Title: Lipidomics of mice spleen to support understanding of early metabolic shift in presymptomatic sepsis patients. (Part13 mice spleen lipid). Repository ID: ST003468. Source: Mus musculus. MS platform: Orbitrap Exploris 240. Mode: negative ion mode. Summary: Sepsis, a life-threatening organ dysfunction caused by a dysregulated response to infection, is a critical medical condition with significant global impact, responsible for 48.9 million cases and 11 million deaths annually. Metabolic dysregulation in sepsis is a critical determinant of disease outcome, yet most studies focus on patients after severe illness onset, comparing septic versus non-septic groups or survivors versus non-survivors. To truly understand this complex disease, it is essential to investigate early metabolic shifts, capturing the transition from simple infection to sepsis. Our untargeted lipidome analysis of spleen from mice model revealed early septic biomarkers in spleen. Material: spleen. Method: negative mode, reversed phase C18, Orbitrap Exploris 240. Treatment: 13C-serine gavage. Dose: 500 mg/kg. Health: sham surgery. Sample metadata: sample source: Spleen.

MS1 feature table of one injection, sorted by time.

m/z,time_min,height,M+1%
1098.202,14.13,4.1e5,-
1148.143,14.13,4.0e5,87
1139.241,14.13,3.4e5,100
1180.206,14.13,2.7e5,58
652.588,14.13,2.4e5,40
1140.109,14.13,2.0e5,55
1372.176,14.14,2.2e5,68
1422.179,14.14,2.1e5,123
859.662,14.14,1.3e5,-
263.889,14.14,1.3e5,-
832.645,14.15,4.1e5,55
910.659,14.15,3.3e5,58
1323.248,14.15,1.8e5,-
997.077,14.15,1.5e5,71
493.242,14.15,1.3e5,-
225.897,14.15,1.2e5,-
1319.255,14.16,3.5e5,122
1242.238,14.16,3.2e5,119
1241.237,14.16,2.6e5,-
1285.194,14.16,1.7e5,72
1260.175,14.16,1.6e5,60
995.076,14.16,1.6e5,-
1346.161,14.16,1.5e5,-
1253.224,14.16,1.3e5,-
521.082,14.18,2.9e5,41
1143.205,14.18,1.9e5,86
806.606,14.18,1.4e5,-
1146.205,14.18,1.1e5,69
888.669,14.19,2.2e5,-
758.606,14.19,2.1e5,-
1191.232,14.20,5.5e5,51
1336.301,14.20,3.7e5,76
1146.095,14.20,2.9e5,94
1101.191,14.20,2.8e5,66
1145.095,14.20,2.4e5,-
1018.740,14.20,2.2e5,-
288.936,14.20,2.2e5,-
1464.195,14.20,1.9e5,-
372.901,14.20,1.5e5,-
595.101,14.20,1.5e5,-
1009.130,14.20,1.3e5,-
240.059,14.21,9.7e5,11
1348.324,14.21,9.4e5,76
1400.184,14.21,9.3e5,113
241.056,14.21,7.2e5,-
1347.324,14.21,6.9e5,-
1355.190,14.21,6.6e5,-
1025.250,14.21,6.2e5,94
203.087,14.21,6.2e5,-
678.604,14.21,5.8e5,47
1100.274,14.21,4.3e5,100
1265.228,14.21,4.3e5,116
298.047,14.21,4.1e5,-
789.143,14.21,3.8e5,70
1357.188,14.21,3.7e5,-
1099.272,14.21,3.6e5,-
1322.537,14.21,3.3e5,-
849.662,14.21,3.0e5,-
203.074,14.21,2.4e5,-
1438.163,14.21,2.2e5,75
951.233,14.21,2.1e5,67
876.145,14.21,2.1e5,85
1475.120,14.21,2.0e5,62
1434.320,14.21,1.9e5,140
1355.302,14.21,1.7e5,74
1125.623,14.21,1.6e5,-
227.493,14.21,1.5e5,-
1470.224,14.21,1.4e5,-
949.163,14.21,1.3e5,-
1328.210,14.21,1.3e5,-
970.192,14.21,1.2e5,-
712.838,14.21,1.1e5,-
995.666,14.22,4.7e5,50
461.116,14.22,3.2e5,42
1057.245,14.22,3.2e5,58
445.084,14.22,2.8e5,-
1129.263,14.22,2.6e5,82
1334.303,14.22,2.3e5,94
989.646,14.22,2.1e5,-
201.071,14.22,1.7e5,-
1428.116,14.22,1.6e5,-
1472.232,14.22,1.3e5,-
917.648,14.23,1.7e5,-
876.679,14.23,1.6e5,-
1057.636,14.23,1.3e5,-
1420.245,14.24,6.9e5,104
1460.203,14.24,3.1e5,95
1063.653,14.24,1.7e5,58
1244.245,14.24,1.4e5,-
685.543,14.26,6.0e5,43
1252.214,14.26,4.7e5,-
893.155,14.26,3.3e5,85
756.371,14.26,3.1e5,57
757.505,14.26,2.5e5,-
1429.114,14.26,2.0e5,94
210.950,14.26,1.5e5,-
684.546,14.26,1.5e5,-
239.949,14.26,1.3e5,-
256.955,14.26,1.2e5,-
225.897,14.26,1.2e5,-
1483.142,14.26,1.2e5,-
1160.166,14.27,8.5e5,71
766.400,14.27,4.0e5,45
968.193,14.27,3.9e5,-
221.025,14.27,2.2e5,-
1366.213,14.27,1.5e5,-
1417.148,14.27,1.4e5,48
1353.191,14.29,4.2e5,127
1415.147,14.29,2.0e5,-
1145.205,14.29,2.0e5,58
1143.204,14.29,1.6e5,96
938.684,14.29,1.5e5,63
1326.201,14.29,1.5e5,99
221.842,14.29,1.3e5,-
803.105,14.29,1.1e5,-
1257.287,14.31,8.8e5,117
1278.209,14.31,7.8e5,60
1276.213,14.31,5.5e5,100
1258.150,14.31,3.9e5,81
1288.238,14.31,1.4e5,-
1484.141,14.31,1.3e5,-
743.604,14.31,1.2e5,-
1185.326,14.31,1.2e5,102
1282.225,14.31,1.2e5,-
1266.175,14.32,6.7e5,111
1256.152,14.32,1.8e5,115
219.845,14.34,2.2e5,-
207.837,14.35,1.8e5,-
1343.161,14.36,1.7e5,-
502.137,14.36,1.3e5,-
1304.232,14.36,1.2e5,-
771.478,14.37,7.9e5,52
781.507,14.37,7.8e5,58
791.536,14.37,4.8e5,54
1347.157,14.37,2.4e5,65
1330.213,14.37,2.3e5,105
1426.172,14.37,2.0e5,-
762.581,14.37,1.9e5,74
1414.150,14.37,1.6e5,-
205.840,14.37,1.6e5,-
646.612,14.37,1.3e5,-
859.524,14.37,1.2e5,-
786.629,14.37,1.1e5,-
705.597,14.38,9.0e5,55
806.595,14.38,4.7e5,61
718.617,14.38,2.0e5,44
261.892,14.38,1.8e5,-
299.002,14.38,1.5e5,-
341.048,14.38,1.2e5,-
794.485,14.38,1.2e5,-
1421.176,14.40,4.3e5,118
1370.159,14.40,2.8e5,89
493.242,14.40,1.7e5,-
229.920,14.40,1.2e5,-
656.575,14.41,9.3e5,45
734.591,14.41,5.6e5,54
873.677,14.41,4.4e5,49
992.661,14.41,3.0e5,52
1313.196,14.41,2.3e5,-
1344.162,14.41,2.1e5,124
679.581,14.41,1.8e5,-
1373.170,14.41,1.7e5,80
955.605,14.41,1.2e5,69
755.493,14.41,1.1e5,-
914.642,14.41,1.1e5,-
745.463,14.41,1.1e5,-
1301.245,14.43,2.6e5,125
1225.227,14.43,2.3e5,79
1485.235,14.44,7.8e5,136
1188.251,14.44,7.8e5,93
1307.185,14.44,7.3e5,121
1098.201,14.44,6.9e5,93
1097.201,14.44,6.2e5,-
1187.251,14.44,5.3e5,-
1253.218,14.44,2.4e5,67
1457.204,14.44,2.3e5,136
1267.229,14.44,2.1e5,-
1193.234,14.44,2.1e5,30
1223.227,14.44,1.4e5,108
1498.259,14.44,1.3e5,-
1445.239,14.44,1.2e5,-
240.058,14.45,6.9e5,-
387.097,14.45,6.6e5,34
1421.345,14.45,5.7e5,97
1099.273,14.45,5.1e5,89
966.195,14.45,4.7e5,84
965.194,14.45,4.3e5,-
1281.097,14.45,2.7e5,-
514.893,14.45,2.6e5,-
1358.187,14.45,2.0e5,57
1173.290,14.45,2.0e5,109
203.074,14.45,1.9e5,-
226.966,14.45,1.9e5,-
875.145,14.45,1.7e5,67
1027.252,14.45,1.6e5,-
1026.254,14.45,1.4e5,-
1443.235,14.45,1.2e5,-
227.492,14.45,1.2e5,-
436.877,14.45,1.2e5,-
1148.095,14.45,1.1e5,-
